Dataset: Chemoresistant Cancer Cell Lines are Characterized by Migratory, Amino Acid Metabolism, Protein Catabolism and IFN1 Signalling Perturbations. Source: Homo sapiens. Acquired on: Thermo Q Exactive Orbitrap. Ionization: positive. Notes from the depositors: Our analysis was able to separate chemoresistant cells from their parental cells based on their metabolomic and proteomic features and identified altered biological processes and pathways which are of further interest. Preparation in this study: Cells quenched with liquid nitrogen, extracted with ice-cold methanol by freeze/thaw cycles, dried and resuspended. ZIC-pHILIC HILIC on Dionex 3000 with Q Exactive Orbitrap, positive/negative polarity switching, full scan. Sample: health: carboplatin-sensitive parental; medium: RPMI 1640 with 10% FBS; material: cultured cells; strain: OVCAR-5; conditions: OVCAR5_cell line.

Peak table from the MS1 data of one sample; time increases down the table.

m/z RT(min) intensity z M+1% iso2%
376.1012 8.64 2.5e6 - - -
572.2268 8.64 2.5e6 1 26 -
481.1750 8.64 1.6e6 - - -
565.2074 8.64 1.1e6 - - -
147.0763 8.64 6.4e5 - - -
456.1809 8.65 1.1e6 - - -
398.1740 8.65 8.0e5 - - -
91.0517 8.65 7.4e5 - - -
198.0970 8.65 6.5e5 - - -
158.1176 8.67 9.6e5 - - -
160.0424 8.68 2.9e6 - - -
112.0506 8.68 1.9e6 - - -
227.0849 8.68 8.8e5 - - -
598.2067 8.68 7.7e5 - - -
123.9550 8.68 7.2e5 - - -
204.0689 8.68 7.2e5 - - -
743.1795 8.68 6.4e5 - - -
92.0583 8.68 6.2e5 - - -
480.8993 8.70 8.5e5 - - -
276.1260 8.70 8.2e5 - - -
415.0385 8.70 7.6e5 - - -
114.0915 8.70 6.4e5 - - -
91.0547 8.72 1.5e6 - - -
353.0709 8.72 1.3e6 - - -
335.1057 8.72 1.1e6 - - -
212.0740 8.72 1.1e6 - - -
523.2228 8.72 9.5e5 - - -
391.9665 8.72 8.0e5 - - -
260.0090 8.72 5.7e5 - - -
564.2041 8.73 3.5e6 - - -
301.0356 8.73 1.7e6 - - -
729.2061 8.73 1.1e6 - - -
708.2251 8.73 6.9e5 - - -
303.0338 8.75 1.2e6 - - -
389.9678 8.75 8.4e5 - - -
180.0766 8.75 7.0e5 - - -
774.6355 8.75 6.7e5 - - -
134.1177 8.76 3.5e6 - - -
586.1865 8.76 1.9e6 - - -
147.0009 8.76 1.4e6 - - -
212.0789 8.76 7.7e5 - - -
138.0662 8.76 7.2e5 - - -
331.1086 8.76 6.8e5 - - -
340.2166 8.76 6.4e5 - - -
144.1023 8.76 6.3e5 - - -
145.0016 8.78 2.8e6 - - -
391.0724 8.78 2.1e6 - - -
144.9596 8.78 1.9e6 - - -
397.0806 8.78 9.8e5 - - -
146.9571 8.78 8.2e5 - - -
377.0952 8.78 7.7e5 - - -
591.6440 8.78 7.6e5 - - -
212.1290 8.78 7.6e5 - - -
212.0550 8.78 5.8e5 - - -
278.9859 8.79 9.4e5 - - -
209.1649 8.79 5.6e5 - - -
212.1162 8.81 9.8e5 - - -
238.0743 8.82 1.0e6 - - -
413.2884 8.82 8.3e5 - - -
423.1830 8.82 7.6e5 - - -
146.9897 8.84 2.5e6 - - -
142.0861 8.87 6.2e5 - - -
88.0757 8.87 5.7e5 - - -
175.1193 8.87 5.6e5 - - -
291.1269 8.88 1.4e6 - - -
208.0636 8.88 8.3e5 - - -
356.2793 8.88 5.7e5 - - -
145.0044 8.90 2.7e6 - - -
172.1163 8.90 8.2e5 - - -
215.0940 8.90 5.9e5 - - -
130.0497 8.90 5.6e5 - - -
147.0030 8.91 1.2e6 - - -
333.8114 8.91 9.1e5 - - -
146.9853 8.93 2.5e6 - - -
146.9925 8.93 1.8e6 - - -
255.0975 8.94 2.1e6 - - -
298.1143 8.94 1.9e6 - - -
244.8784 8.94 1.6e6 - - -
144.9629 8.96 3.0e6 - - -
146.9962 8.96 1.3e6 - - -
146.9597 8.96 1.2e6 - - -
312.1054 8.97 1.3e6 - - -
422.7439 8.97 8.0e5 - - -
139.0502 8.97 6.4e5 - - -
330.1235 8.99 1.1e6 - - -
424.7415 8.99 5.9e5 - - -
146.1177 9.00 9.6e5 - - -
103.9505 9.00 6.3e5 - - -
235.8882 9.00 6.0e5 - - -
150.1125 9.02 2.1e6 - - -
86.0601 9.02 1.8e6 - - -
128.0707 9.02 1.1e6 - - -
145.0076 9.02 1.1e6 - - -
200.0920 9.02 9.5e5 - - -
152.0568 9.02 6.7e5 - - -
217.0326 9.03 7.4e5 - - -
320.0962 9.03 6.3e5 - - -
90.0551 9.05 2.2e6 - - -
419.0573 9.05 6.3e5 - - -
351.2502 9.06 1.0e6 - - -
